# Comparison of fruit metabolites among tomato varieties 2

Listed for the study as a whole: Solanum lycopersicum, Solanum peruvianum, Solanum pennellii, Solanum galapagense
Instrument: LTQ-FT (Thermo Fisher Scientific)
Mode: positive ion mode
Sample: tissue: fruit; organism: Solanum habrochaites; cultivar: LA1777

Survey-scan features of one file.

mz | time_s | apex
810.448 | 51 | 2.2e4
1118.740 | 51 | 2.2e4
415.451 | 51 | 1.9e4
1114.570 | 51 | 1.5e4
1101.661 | 51 | 1.5e4
415.701 | 51 | 1.4e4
1147.131 | 51 | 1.4e4
1080.562 | 51 | 1.3e4
378.031 | 51 | 1.3e4
830.403 | 51 | 1.2e4
310.998 | 51 | 1.0e4
1081.229 | 51 | 9.4e3
811.890 | 51 | 7.2e3
810.469 | 51 | 7.1e3
267.952 | 54 | 3.9e4
376.039 | 58 | 5.4e4
810.936 | 58 | 5.1e4
570.326 | 58 | 4.2e4
553.597 | 58 | 3.4e4
540.949 | 58 | 3.1e4
269.948 | 58 | 2.4e4
625.279 | 58 | 1.7e4
1102.665 | 58 | 1.5e4
541.284 | 58 | 1.4e4
558.923 | 58 | 1.3e4
579.272 | 58 | 1.1e4
810.846 | 58 | 9.3e3
821.912 | 64 | 1.0e4
1217.557 | 66 | 2.3e4
235.183 | 66 | 2.1e4
1115.066 | 66 | 1.7e4
380.034 | 66 | 1.4e4
313.993 | 66 | 1.2e4
830.397 | 66 | 1.1e4
267.947 | 69 | 5.3e3
1217.511 | 69 | 4.1e3
1114.572 | 73 | 6.9e3
812.429 | 75 | 4.8e4
540.616 | 75 | 3.9e4
380.034 | 75 | 2.4e4
